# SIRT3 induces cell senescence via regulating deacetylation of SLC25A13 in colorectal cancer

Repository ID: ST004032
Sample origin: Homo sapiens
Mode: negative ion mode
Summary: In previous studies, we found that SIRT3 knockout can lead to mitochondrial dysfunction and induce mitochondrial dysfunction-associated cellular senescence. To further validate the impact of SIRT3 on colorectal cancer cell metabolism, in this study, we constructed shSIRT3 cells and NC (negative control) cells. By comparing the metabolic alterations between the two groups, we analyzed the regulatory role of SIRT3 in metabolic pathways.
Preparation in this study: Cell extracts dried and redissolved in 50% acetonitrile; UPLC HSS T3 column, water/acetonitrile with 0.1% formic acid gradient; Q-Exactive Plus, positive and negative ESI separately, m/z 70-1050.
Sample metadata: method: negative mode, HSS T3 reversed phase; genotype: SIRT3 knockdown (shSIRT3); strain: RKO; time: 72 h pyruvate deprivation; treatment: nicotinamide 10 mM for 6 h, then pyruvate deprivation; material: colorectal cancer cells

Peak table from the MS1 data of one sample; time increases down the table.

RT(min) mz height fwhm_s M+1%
13.85 247.8264 4.4e5 7 -
13.85 184.9144 2.5e5 9 -
13.85 208.8235 2.5e5 9 -
13.85 366.7779 2.3e5 12 -
13.85 420.7875 2.0e5 10 -
13.85 187.8490 1.9e5 9 -
13.85 275.8229 1.9e5 8 -
13.87 323.0273 3.0e5 24 -
13.87 231.8816 2.3e5 4 -
13.87 92.0235 1.8e5 38 -
13.87 162.9121 1.8e5 11 -
13.90 170.8691 3.1e5 41 -
13.90 328.8275 2.5e5 30 -
13.90 205.9218 2.1e5 16 -
13.90 135.9692 1.8e5 13 -
13.90 126.8791 1.6e5 40 -
13.91 631.9360 1.8e6 14 41
13.91 340.8523 5.6e5 28 -
13.91 124.0498 1.8e5 40 -
13.93 134.0454 1.7e6 87 -
13.93 315.9682 3.8e5 13 -
13.93 634.9447 1.8e5 8 -
13.93 338.4672 1.6e5 11 -
13.95 132.8660 1.2e6 15 -
13.95 189.8565 1.1e6 40 -
13.95 122.0341 3.3e5 12 -
13.95 134.0341 2.5e5 17 -
13.95 148.0498 2.5e5 14 -
13.95 93.0076 1.7e5 17 -
13.96 163.9270 4.0e5 36 -
13.96 258.9148 3.2e5 19 -
13.96 152.0448 2.1e5 26 -
13.96 164.0448 1.9e5 18 -
13.96 91.0283 1.6e5 19 -
13.98 187.8594 1.7e6 40 -
13.98 312.8585 2.1e5 27 -
13.98 155.8724 2.1e5 12 -
13.98 180.9173 1.8e5 19 -
13.99 325.8527 5.5e5 19 -
13.99 335.8604 3.9e5 33 -
13.99 199.8853 3.8e5 33 -
13.99 168.8853 3.6e5 20 -
13.99 188.8931 1.9e5 17 -
13.99 153.8982 1.8e5 29 -
14.01 197.8883 1.1e6 37 -
14.01 150.0291 1.9e5 13 -
14.01 421.7955 1.6e5 22 -
14.03 453.7844 4.6e5 32 -
14.03 98.9472 3.4e5 16 -
14.03 306.8673 2.8e5 20 -
14.03 123.9001 2.1e5 43 -
14.03 222.9122 1.8e5 19 -
14.03 370.8372 1.8e5 19 -
14.03 292.8952 1.7e5 12 -
14.03 327.8533 1.7e5 33 -
14.04 321.8709 6.3e5 36 -
14.04 195.9046 5.0e5 30 -
14.04 107.0232 4.5e5 15 -
14.04 186.8960 4.4e5 39 -
14.04 212.8832 3.7e5 30 -
14.04 140.0447 2.7e5 18 -
14.04 108.0184 2.2e5 22 -
14.04 127.0495 2.1e5 15 -
14.04 343.8185 1.6e5 21 -
14.06 141.0287 5.8e5 36 -
14.06 113.0338 5.5e5 24 -
14.06 125.0338 5.3e5 28 -
14.06 136.0498 4.0e5 16 -
14.06 96.0072 3.8e5 36 -
14.06 298.8339 3.6e5 21 -
14.06 86.0229 2.8e5 29 -
14.06 141.8662 2.8e5 21 -
14.06 129.0287 2.4e5 34 -
14.06 123.0181 2.2e5 38 -
14.06 180.0399 1.8e5 15 -
14.06 470.7740 1.8e5 20 -
14.06 139.0495 1.8e5 22 -
14.07 424.7823 2.2e5 31 -
14.09 84.0073 8.1e5 31 -
14.09 242.8986 2.0e5 18 -
14.09 138.0291 1.8e5 29 -
14.11 311.8422 2.7e5 36 -
14.12 339.8372 3.2e5 46 -
14.12 456.7644 1.8e5 22 -
14.14 191.8536 1.9e5 26 -
14.14 443.7558 1.6e5 37 -
14.16 159.8769 2.5e5 36 -
14.17 161.8740 1.7e5 30 -
14.21 134.8632 7.0e5 51 -
14.25 130.0127 2.1e5 23 -
14.29 132.8660 1.4e6 18 -
14.29 159.8851 3.0e5 46 -
14.35 103.0018 2.3e5 34 -
14.35 118.0127 1.9e5 27 -
14.42 101.0226 1.8e6 63 -
14.44 119.0331 3.8e5 60 -
14.85 103.9184 1.8e6 8 -
